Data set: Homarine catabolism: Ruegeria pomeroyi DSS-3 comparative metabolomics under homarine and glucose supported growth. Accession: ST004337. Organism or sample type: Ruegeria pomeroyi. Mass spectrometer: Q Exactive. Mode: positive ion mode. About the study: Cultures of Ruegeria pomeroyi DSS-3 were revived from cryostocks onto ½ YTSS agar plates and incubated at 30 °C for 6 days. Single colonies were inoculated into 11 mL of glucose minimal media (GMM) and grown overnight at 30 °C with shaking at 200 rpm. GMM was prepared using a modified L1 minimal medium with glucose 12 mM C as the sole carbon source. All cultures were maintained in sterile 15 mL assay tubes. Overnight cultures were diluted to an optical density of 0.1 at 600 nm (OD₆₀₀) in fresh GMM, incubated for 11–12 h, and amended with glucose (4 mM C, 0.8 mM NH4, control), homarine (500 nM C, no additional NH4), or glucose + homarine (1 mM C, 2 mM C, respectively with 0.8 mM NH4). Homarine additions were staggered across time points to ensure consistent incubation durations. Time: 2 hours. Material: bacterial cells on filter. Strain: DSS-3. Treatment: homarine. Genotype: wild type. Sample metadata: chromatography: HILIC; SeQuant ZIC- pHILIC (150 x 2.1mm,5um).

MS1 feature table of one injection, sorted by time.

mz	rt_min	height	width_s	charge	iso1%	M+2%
108.0579	23.66	1.6e4	92	-	-	-
90.0919	23.67	1.2e5	37	-	-	-
198.0011	23.67	7.2e4	139	-	-	-
159.0078	23.67	1.7e4	32	-	-	-
101.0602	23.67	1.6e4	44	-	-	-
88.0763	23.69	1.8e5	119	-	-	-
311.9449	23.69	3.7e4	110	-	-	-
174.1126	23.69	3.1e4	48	-	-	-
60.0674	23.69	3.1e4	25	-	-	-
120.0559	23.69	2.3e4	65	-	-	-
234.1336	23.69	1.8e4	42	-	-	-
60.0582	23.71	1.5e5	81	-	-	-
250.9942	23.71	2.2e4	77	-	-	-
112.0621	23.72	5.1e4	21	-	-	-
135.1018	23.72	2.2e4	40	-	-	-
182.0236	23.74	6.0e4	127	-	-	-
378.9008	23.75	4.4e4	96	-	-	-
453.9028	23.75	4.3e4	69	-	-	-
166.0463	23.75	2.6e4	50	-	-	-
487.8902	23.75	2.3e4	34	-	-	-
208.0393	23.75	1.8e4	6	-	-	-
84.9119	23.75	1.6e4	7	-	-	-
179.0353	23.77	4.3e4	33	-	-	-
277.9576	23.77	1.9e4	54	-	-	-
222.1126	23.77	1.6e4	11	-	-	-
188.1282	23.79	1.8e4	43	-	-	-
101.0350	23.80	4.7e4	30	-	-	-
203.0068	23.80	1.9e4	61	-	-	-
127.0753	23.80	1.7e4	8	-	-	-
176.9616	23.82	2.0e4	70	-	-	-
218.9487	23.82	1.8e4	11	-	-	-
198.9056	23.82	1.8e4	31	-	-	-
136.9498	23.83	6.6e4	8	-	-	-
61.0514	23.83	2.1e4	31	-	-	-
226.7556	23.83	1.7e4	46	-	-	-
181.0335	23.85	2.0e4	26	-	-	-
151.1118	23.85	1.9e4	12	-	-	-
252.8708	23.85	1.8e4	14	-	-	-
256.9759	23.85	1.8e4	73	-	-	-
171.1380	23.85	1.8e4	65	-	-	-
143.0485	23.86	4.3e4	69	-	-	-
418.8934	23.86	3.9e4	91	-	-	-
137.0711	23.86	1.9e4	30	-	-	-
160.9013	23.86	1.9e4	8	-	-	-
412.8882	23.86	1.8e4	44	-	-	-
161.0922	23.86	1.7e4	27	-	-	-
419.9152	23.88	2.2e4	49	-	-	-
123.0667	23.88	1.6e4	14	-	-	-
154.9479	23.90	1.7e4	18	-	-	-
127.1061	23.90	1.6e4	5	-	-	-
77.0394	23.91	3.4e4	21	-	-	-
112.9316	23.91	1.6e4	8	-	-	-
94.0456	23.93	4.0e4	46	-	-	-
275.9279	23.93	2.5e4	31	-	-	-
226.9365	23.93	2.5e4	9	-	-	-
61.0511	23.93	2.2e4	4	-	-	-
261.1209	23.93	1.6e4	39	-	-	-
150.0914	23.94	1.7e4	6	-	-	-
219.9710	23.94	1.6e4	29	-	-	-
71.0611	23.96	1.8e4	4	-	-	-
274.8938	23.96	1.8e4	12	-	-	-
196.0170	23.97	2.7e4	41	-	-	-
216.0115	23.97	2.6e4	40	-	-	-
181.1222	23.97	1.8e4	6	-	-	-
131.9744	23.97	1.8e4	21	-	-	-
110.0717	23.99	1.2e5	40	-	-	-
139.0979	23.99	6.2e4	18	-	-	-
155.1067	23.99	2.7e4	60	-	-	-
127.0753	23.99	2.0e4	9	-	-	-
154.0863	23.99	1.9e4	13	-	-	-
199.1805	23.99	1.7e4	7	-	-	-
124.0871	24.00	1.6e5	24	-	-	-
155.9942	24.00	1.9e4	45	-	-	-
213.0776	24.00	1.6e4	6	-	-	-
125.0381	24.02	6.9e4	36	-	-	-
263.9106	24.02	1.9e4	12	-	-	-
142.0038	24.02	1.9e4	41	-	-	-
114.9682	24.02	1.8e4	5	-	-	-
122.0603	24.02	1.7e4	9	-	-	-
195.0878	24.04	2.2e4	12	-	-	-
97.0514	24.04	1.6e4	5	-	-	-
111.0808	24.05	2.5e4	45	-	-	-
128.1072	24.05	1.9e4	61	-	-	-
123.0919	24.05	1.6e4	12	-	-	-
136.9499	24.07	1.0e5	30	-	-	-
84.0450	24.07	8.6e4	30	-	-	-
199.1694	24.07	2.2e4	44	-	-	-
315.9707	24.07	2.0e4	25	-	-	-
226.9365	24.07	1.9e4	5	-	-	-
86.0845	24.08	8.1e4	15	-	-	-
155.9819	24.08	5.0e4	90	-	-	-
98.9952	24.10	2.6e4	99	-	-	-
239.9643	24.10	2.5e4	29	-	-	-
173.0009	24.10	2.2e4	41	-	-	-
173.9925	24.10	2.2e4	70	-	-	-
173.0811	24.10	2.1e4	16	-	-	-
125.0905	24.10	1.8e4	9	-	-	-
171.0878	24.10	1.8e4	11	-	-	-
304.2481	24.12	3.4e4	49	-	-	-
256.9759	24.12	1.9e4	12	-	-	-
